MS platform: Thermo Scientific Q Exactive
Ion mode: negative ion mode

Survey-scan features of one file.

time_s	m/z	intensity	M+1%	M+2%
731	242.052	7.7e4	-	-
731	212.835	7.1e4	-	-
731	258.073	5.9e4	-	-
731	220.153	4.7e4	-	-
731	165.040	4.4e4	-	-
733	72.993	3.9e5	-	-
733	110.045	2.7e5	-	-
733	225.054	2.4e5	-	-
733	223.155	2.0e5	-	-
733	249.068	1.6e5	-	-
733	301.152	1.4e5	-	-
733	343.065	9.8e4	-	-
733	480.262	6.3e4	-	-
733	261.083	6.3e4	-	-
733	196.025	5.8e4	-	-
734	77.015	3.0e5	-	-
734	365.146	1.9e5	-	-
734	219.010	1.8e5	-	-
734	247.949	1.5e5	-	-
734	116.033	1.1e5	-	-
734	156.066	1.0e5	-	-
734	174.037	9.8e4	-	-
734	326.097	7.5e4	-	-
735	196.061	3.7e5	-	-
735	94.038	3.7e5	-	-
735	222.943	2.1e5	-	-
735	215.033	2.1e5	-	-
735	350.155	1.9e5	-	-
735	199.055	1.0e5	-	-
735	378.908	9.0e4	-	-
735	287.090	8.9e4	-	-
735	156.030	8.2e4	-	-
735	92.025	6.8e4	-	-
735	122.025	6.0e4	-	-
737	334.127	2.4e5	-	-
737	327.088	1.7e5	-	-
737	205.051	1.3e5	-	-
737	382.145	1.2e5	-	-
737	200.020	1.1e5	-	-
737	402.161	9.0e4	-	-
737	251.097	8.5e4	-	-
737	345.161	7.1e4	-	-
737	563.229	6.7e4	-	-
738	110.045	3.9e5	-	-
738	119.035	2.0e5	14	-
738	116.034	1.2e5	-	-
738	143.035	1.0e5	-	-
738	136.001	9.5e4	-	-
738	154.001	7.4e4	-	-
738	89.991	7.4e4	-	-
738	273.103	7.2e4	-	-
740	153.059	4.2e5	-	-
740	123.004	4.2e5	-	-
740	166.996	3.5e5	-	-
740	105.003	3.0e5	-	-
740	88.039	2.7e5	-	-
740	89.015	2.4e5	-	-
740	182.066	2.3e5	-	-
740	183.992	2.3e5	-	-
740	148.996	2.3e5	-	-
740	413.116	2.2e5	-	-
740	370.930	2.2e5	-	-
740	232.077	2.0e5	-	-
740	219.046	1.9e5	-	-
740	113.024	1.8e5	-	-
740	211.072	1.5e5	-	-
740	277.087	1.3e5	-	-
740	402.107	1.3e5	-	-
740	136.102	1.2e5	-	-
740	307.113	1.1e5	-	-
740	353.149	9.2e4	-	-
740	217.030	9.0e4	-	-
740	90.046	8.5e4	-	-
740	484.243	8.3e4	-	-
740	150.056	7.8e4	-	-
740	103.031	6.8e4	-	-
740	248.105	4.1e4	-	-
741	167.134	4.1e5	-	-
741	369.153	3.5e5	-	-
741	479.259	3.5e5	-	-
741	243.091	3.3e5	-	-
741	316.171	3.1e5	-	-
741	149.113	2.7e5	-	-
741	281.108	2.7e5	-	-
741	184.152	2.5e5	-	-
741	371.386	2.5e5	-	-
741	99.027	2.2e5	-	-
741	564.233	1.8e5	-	-
741	228.082	1.6e5	-	-
741	165.059	1.6e5	-	-
741	71.013	1.5e5	-	-
741	331.182	1.0e5	-	-
741	308.128	9.0e4	-	-
741	89.069	7.4e4	-	-
741	372.160	6.3e4	-	-
741	279.058	4.1e4	-	-
741	397.156	4.1e4	-	-
742	239.077	3.3e5	-	-
742	104.062	3.2e5	-	-
742	86.051	2.5e5	-	-
742	365.139	2.1e5	-	-
742	130.041	1.6e5	-	-
742	159.077	1.5e5	-	-
742	393.142	1.5e5	-	-
742	221.154	1.5e5	-	-
742	134.047	1.5e5	-	-
742	453.162	1.4e5	-	-
742	138.056	1.1e5	-	-
742	270.092	8.8e4	-	-
742	128.004	7.9e4	-	-
742	159.085	6.6e4	-	-
742	130.059	3.9e4	-	-
742	274.087	3.9e4	-	-
744	77.015	4.1e5	-	-
744	186.077	3.4e5	-	-
744	261.092	2.5e5	-	-
744	370.933	2.3e5	-	-
744	371.390	2.0e5	-	-
744	278.118	1.8e5	-	-
744	317.117	1.7e5	-	-
744	223.157	1.5e5	-	-
744	229.066	1.4e5	-	-
744	275.108	1.4e5	-	-
744	430.177	1.1e5	-	-
744	248.198	1.0e5	-	-
744	116.025	9.3e4	-	-
744	147.048	8.9e4	-	-
744	232.013	8.2e4	-	-
744	380.153	8.1e4	-	-
744	165.075	4.3e4	-	-
745	156.027	2.1e5	-	-
745	121.033	1.8e5	-	-
745	76.028	1.5e5	-	-
745	148.044	1.4e5	-	-
745	201.071	1.3e5	-	-
745	152.055	1.3e5	-	-
745	93.038	1.1e5	-	-
745	136.001	1.1e5	-	-
745	108.029	9.8e4	-	-
745	379.383	9.8e4	-	-
745	230.078	9.6e4	-	-
745	265.002	8.8e4	-	-
745	76.012	7.2e4	-	-
745	121.042	7.2e4	-	-
745	376.142	6.6e4	-	-
745	183.102	6.3e4	-	-
745	242.087	6.3e4	-	-
745	172.142	3.7e4	-	-
747	125.052	2.7e5	-	-
747	222.944	1.7e5	-	-
747	564.224	1.7e5	-	-
747	107.042	1.6e5	-	-
747	185.039	1.5e5	-	-
747	377.139	1.4e5	-	-
747	378.911	1.2e5	-	-
747	343.074	8.8e4	-	-
747	73.996	7.7e4	-	-
747	74.029	6.6e4	-	-
747	219.945	5.6e4	-	-
748	381.150	3.2e5	-	-
748	183.060	2.4e5	-	-
748	152.046	2.1e5	-	-
748	161.045	1.1e5	-	-
748	137.027	9.1e4	-	-
748	233.155	8.5e4	-	-
748	114.056	8.1e4	-	-
748	136.040	7.9e4	-	-
748	138.067	7.0e4	-	-
748	107.053	6.4e4	-	-
748	166.026	5.3e4	-	-
748	433.160	5.3e4	-	-
748	395.105	5.2e4	-	-
748	158.126	5.0e4	-	-
748	121.014	5.0e4	-	-
748	352.109	4.6e4	-	-
749	379.379	1.2e5	-	-
749	214.072	1.1e5	-	-
749	305.023	1.0e5	-	-
749	373.125	9.9e4	-	-
749	171.102	9.8e4	-	-
749	130.134	5.6e4	-	-
749	159.066	5.2e4	-	-
749	258.073	4.9e4	-	-
749	409.103	4.6e4	-	-
749	96.009	4.4e4	-	-
749	267.090	4.0e4	-	-
749	166.051	4.0e4	-	-
749	225.071	3.8e4	-	-
751	212.068	3.1e5	-	-
751	247.948	9.2e4	-	-
751	146.082	4.3e4	-	-
751	400.155	4.1e4	-	-
751	262.069	4.1e4	-	-
751	567.233	3.8e4	-	-
752	243.082	1.6e5	-	-
752	262.123	1.5e5	-	-
752	289.050	1.4e5	-	-
752	322.144	1.2e5	-	-
752	298.100	7.7e4	-	-
752	181.009	4.5e4	-	-
752	134.025	3.9e4	-	-
754	168.041	9.4e4	-	-
754	134.036	8.7e4	-	-
754	378.908	8.0e4	-	-
754	74.015	7.8e4	-	-
754	181.054	7.7e4	-	-
754	331.097	6.0e4	-	-
755	147.039	5.1e4	-	-
755	134.866	4.4e4	-	-
756	244.113	3.6e5	-	-
756	132.868	1.2e5	-	-
758	245.043	1.6e5	-	-
758	116.972	1.5e5	-	-
758	285.001	1.3e5	-	-
758	165.050	8.4e4	-	-
758	346.116	7.0e4	-	-
758	377.130	6.4e4	-	-
758	392.141	5.5e4	-	-
758	158.033	4.9e4	-	-
758	183.004	4.1e4	-	-
758	349.082	4.0e4	-	-
759	197.040	1.6e5	-	-
759	236.045	5.7e4	-	-
761	173.082	3.9e4	-	-
762	186.103	2.5e5	12	-
762	234.048	1.6e5	-	-
762	112.985	1.1e5	-	-
762	102.056	8.2e4	-	-
762	141.070	7.9e4	-	-
762	248.973	6.7e4	-	-
762	118.969	5.4e4	-	-
762	233.053	4.4e4	-	-
762	326.049	3.9e4	-	-
762	368.096	3.9e4	-	-
762	192.958	3.9e4	-	-
762	221.104	3.8e4	-	-
764	261.067	3.0e5	-	-
765	246.056	9.7e4	-	-
765	219.037	8.7e4	-	-
766	184.996	7.6e4	-	-
768	116.112	4.3e4	-	-
772	119.947	8.3e4	-	-
777	140.964	8.1e4	-	-
777	118.030	4.6e4	-	-
777	162.960	4.4e4	-	-
778	188.939	3.8e4	-	-
780	146.908	9.6e4	-	-
780	80.917	4.5e4	-	-
783	359.125	2.8e5	18	-
783	301.135	9.7e4	-	-
783	200.029	9.4e4	-	-
783	97.041	9.0e4	-	-
783	381.107	4.6e4	-	-
784	154.947	2.5e5	-	-
784	197.054	1.3e5	-	-
784	140.963	9.4e4	-	-
789	145.014	2.3e5	-	-
790	181.009	1.8e5	-	-
790	357.109	1.6e5	21	-
790	204.970	1.5e5	-	-
790	174.955	3.8e4	-	-
791	99.006	3.6e5	-	-
791	232.979	1.0e5	-	-
791	141.071	9.7e4	-	-
791	381.009	8.1e4	-	-
791	236.992	4.2e4	-	-
791	328.984	3.8e4	-	-
791	148.906	3.8e4	-	-
791	142.996	3.7e4	-	-
793	115.004	1.4e5	-	-
793	246.981	1.4e5	-	-
793	173.957	5.6e4	-	-
793	263.012	4.8e4	-	-
793	145.971	3.7e4	-	-
794	143.991	1.9e5	-	-
794	299.006	1.6e5	-	-
794	283.029	1.2e5	-	-
794	140.964	1.0e5	-	-
794	365.032	6.0e4	-	-
794	338.999	5.4e4	-	-
794	101.981	5.2e4	-	-
794	322.967	5.2e4	-	-
794	270.942	5.1e4	-	-
794	137.035	3.8e4	-	-
796	223.020	1.9e5	-	-
796	256.996	1.5e5	-	-
796	234.976	1.0e5	-	-
796	90.971	8.3e4	-	-
796	286.974	5.2e4	-	-
797	132.982	1.9e5	-	-
799	218.006	1.7e5	-	-
799	134.047	1.3e5	-	-
799	140.963	9.3e4	-	-
799	141.070	7.7e4	-	-
799	173.957	4.8e4	-	-
799	112.999	3.8e4	-	-
800	145.050	2.7e5	-	-
800	118.091	1.7e5	-	-
800	186.052	4.8e4	-	-
800	298.022	4.5e4	-	-
800	342.066	4.4e4	-	-
802	88.040	1.4e5	-	-
802	358.043	7.1e4	-	-
802	202.033	6.1e4	-	-
802	303.055	4.7e4	-	-
803	202.026	1.6e5	-	-
803	178.006	5.3e4	-	-
803	363.076	3.9e4	-	-
805	281.073	1.5e5	-	-
805	276.040	1.4e5	-	-
805	158.043	1.2e5	-	-
805	282.057	1.0e5	-	-
805	476.117	5.7e4	-	-
805	422.113	5.0e4	-	-
806	176.009	1.5e5	-	-
806	216.019	1.4e5	-	-
806	201.071	1.4e5	-	-
806	303.131	1.4e5	-	-
806	400.131	1.3e5	-	-
806	341.094	1.2e5	-	-
806	293.016	1.1e5	-	-
806	398.123	1.0e5	-	-
806	260.062	8.7e4	-	-
806	174.008	8.7e4	-	-
806	319.100	8.6e4	-	-
806	316.052	7.9e4	-	-
806	417.080	5.9e4	-	-
806	196.061	5.8e4	-	-
806	369.993	5.6e4	-	-
806	302.119	5.5e4	-	-
806	293.029	5.0e4	-	-
806	127.076	4.9e4	-	-
806	275.065	4.4e4	-	-
806	335.062	3.9e4	-	-
806	314.946	3.7e4	-	-
808	127.897	3.1e5	-	-
808	147.946	1.7e5	-	-
808	376.110	1.1e5	-	-
808	335.077	1.0e5	-	-
808	275.056	9.7e4	-	-
808	237.109	8.4e4	-	-
808	317.130	6.3e4	-	-
808	220.996	5.9e4	-	-
808	394.114	5.8e4	-	-
808	441.193	5.2e4	-	-
808	130.060	5.0e4	-	-
808	103.957	5.0e4	-	-
808	425.123	4.2e4	-	-
808	236.971	3.7e4	-	-
809	305.079	2.9e5	10	-
809	92.975	2.5e5	-	-
809	385.131	1.7e5	-	-
809	162.068	1.4e5	-	-
809	350.122	1.3e5	-	-
809	285.121	1.2e5	-	-
809	212.835	5.8e4	-	-
809	427.164	5.1e4	-	-
809	349.119	4.8e4	-	-
809	122.025	4.7e4	-	-
810	249.016	2.0e5	-	-
810	215.837	2.0e5	-	-
810	119.048	1.3e5	-	-
810	246.042	1.2e5	-	-
810	338.004	1.1e5	-	-
810	446.119	6.2e4	-	-
810	214.833	5.2e4	-	-
810	327.061	3.9e4	-	-
810	100.040	3.8e4	-	-
812	74.988	4.4e4	-	-
813	129.019	3.8e4	-	-
815	160.025	1.7e5	-	-
815	182.009	1.2e5	-	-
815	94.972	1.1e5	-	-
815	217.836	9.2e4	-	-
815	332.112	4.9e4	-	-
816	94.030	8.5e4	-	-
816	221.031	8.3e4	-	-
816	116.035	7.5e4	-	-
816	232.925	6.0e4	-	-
818	195.088	3.4e5	-	-
818	196.994	2.6e5	-	-
818	222.036	1.4e5	-	-
818	247.990	1.2e5	-	-
818	356.171	7.4e4	-	-
818	214.039	7.3e4	-	-
818	210.931	5.8e4	-	-
818	256.086	5.8e4	-	-
818	199.055	5.7e4	-	-
818	178.983	3.8e4	-	-
819	118.010	3.7e5	-	-
819	334.177	1.7e5	21	-
819	208.934	1.2e5	-	-
819	140.964	8.0e4	-	-
819	159.023	7.1e4	-	-
820	118.041	2.4e5	-	-
820	286.102	1.4e5	-	-
820	250.981	9.0e4	-	-
820	141.070	8.5e4	-	-
820	147.030	4.2e4	-	-
822	272.108	3.6e5	-	-
